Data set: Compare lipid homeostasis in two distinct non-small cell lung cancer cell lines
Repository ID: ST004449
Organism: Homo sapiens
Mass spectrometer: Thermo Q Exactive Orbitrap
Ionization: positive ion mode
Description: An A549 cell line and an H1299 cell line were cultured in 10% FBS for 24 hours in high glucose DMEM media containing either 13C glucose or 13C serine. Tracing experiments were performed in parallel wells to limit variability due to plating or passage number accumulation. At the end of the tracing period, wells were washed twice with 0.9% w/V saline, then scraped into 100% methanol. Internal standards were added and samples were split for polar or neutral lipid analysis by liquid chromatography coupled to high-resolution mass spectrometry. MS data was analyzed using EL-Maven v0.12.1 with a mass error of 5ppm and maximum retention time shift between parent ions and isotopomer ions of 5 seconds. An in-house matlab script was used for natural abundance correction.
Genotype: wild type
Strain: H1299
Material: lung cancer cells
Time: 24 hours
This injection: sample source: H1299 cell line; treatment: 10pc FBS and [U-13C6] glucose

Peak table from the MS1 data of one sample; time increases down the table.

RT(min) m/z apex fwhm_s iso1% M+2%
18.18 673.590 1.1e6 19 47 -
18.18 505.498 4.2e5 7 34 -
18.18 903.812 4.0e5 34 - -
18.18 926.759 3.2e5 15 60 76
18.18 932.778 2.6e5 13 93 80
18.19 862.787 2.2e6 27 62 21
18.19 1092.889 1.7e6 283 - -
18.19 1094.891 9.2e5 243 47 -
18.19 865.797 4.9e5 26 46 -
18.20 901.806 1.2e6 31 - -
18.25 1223.936 2.5e5 243 - -
18.30 1424.393 4.9e5 11 131 -
18.34 989.931 3.2e5 60 - -
18.35 782.724 3.1e5 20 56 17
18.41 872.773 1.6e6 18 59 -
18.41 958.880 3.9e5 57 - -
18.41 858.761 2.7e5 24 - -
18.42 988.926 4.0e5 74 - -
18.43 1279.963 3.7e5 240 - -
18.43 1262.079 2.6e5 239 - -
18.44 959.884 2.7e5 54 - -
18.48 854.809 8.6e5 24 21 4
18.48 826.698 3.0e5 18 - -
18.48 866.812 6.0e5 15 - -
18.48 857.758 4.2e5 25 - -
18.51 822.746 1.0e6 17 - -
18.51 825.695 5.9e5 19 - -
18.51 1430.013 3.3e5 13 88 -
18.51 575.503 3.1e5 15 - -
18.51 1451.995 2.4e5 13 75 44
18.52 894.755 9.0e5 17 70 -
18.52 603.535 3.2e5 14 39 -
18.58 916.834 1.1e6 39 - -
18.62 917.837 6.8e5 42 - -
18.69 1093.891 1.6e6 244 - -
18.69 1116.979 6.1e5 280 - -
18.69 1236.986 4.3e5 242 - -
18.69 1212.895 3.3e5 288 - -
18.69 1238.988 2.9e5 273 - -
18.69 1076.899 2.7e5 235 - -
18.70 1118.982 3.2e5 242 - -
18.76 1280.963 2.7e5 255 - -
18.76 772.697 1.4e6 24 58 18
18.76 828.791 4.1e5 18 - -
18.76 937.863 3.2e5 244 - -
18.77 1074.896 5.5e5 239 - -
18.81 929.837 8.8e5 36 - -
18.86 857.881 2.9e5 18 74 83
18.87 928.833 1.3e6 35 - -
18.87 853.868 4.5e5 17 73 87
18.87 863.901 3.6e5 18 85 104
18.87 867.915 3.6e5 16 58 74
18.87 839.821 2.8e5 17 66 104
18.87 861.895 2.5e5 19 - -
18.88 601.519 3.9e5 15 42 -
18.88 849.855 3.7e5 16 - -
18.88 603.535 3.5e5 15 - -
18.88 930.840 2.9e5 32 - -
18.89 851.861 4.0e5 18 81 -
18.89 1456.028 3.7e5 14 96 53
18.89 862.898 2.8e5 18 - -
18.89 829.726 7.9e5 18 68 32
18.89 945.745 3.7e5 10 46 28
18.89 1478.010 2.5e5 13 - -
18.90 850.858 3.0e5 17 - -
18.93 944.740 3.5e5 11 - -
18.94 551.503 2.4e5 29 - -
18.95 898.789 1.0e6 18 59 -
18.98 892.827 3.5e5 17 - -
18.99 782.724 4.0e5 15 59 15
19.02 1237.988 4.3e5 243 - -
19.02 891.812 3.0e5 32 - -
19.07 920.771 5.7e5 21 - -
19.11 940.782 4.2e5 10 94 57
19.11 851.710 3.8e5 21 57 -
19.11 871.759 2.6e5 18 - -
19.12 746.672 5.4e5 19 - -
19.13 921.773 3.6e5 21 - -
19.14 744.666 9.1e5 18 - -
19.15 870.756 3.9e5 18 - -
19.18 745.669 5.5e5 18 - -
19.19 1152.856 8.9e5 280 97 -
19.19 888.802 8.1e5 37 59 -
19.19 938.866 2.5e5 244 - -
19.36 712.645 8.2e5 12 46 -
19.36 1075.898 4.8e5 241 - -
19.37 882.734 1.1e6 8 63 21
19.37 1058.872 7.3e5 244 - -
19.42 1057.870 8.4e5 245 - -
19.43 612.592 6.3e5 9 42 10
19.43 719.574 3.6e5 16 - -
19.44 716.625 3.3e5 17 - -
19.50 818.726 5.9e5 14 55 -
19.50 1059.872 4.0e5 238 - -
19.50 1278.960 3.9e5 240 - -
19.50 941.786 3.3e5 9 55 -
19.52 815.777 8.9e5 14 20 -
19.52 940.781 3.0e5 10 - -
19.58 859.816 2.5e5 15 - -
19.58 879.882 2.2e6 14 73 92
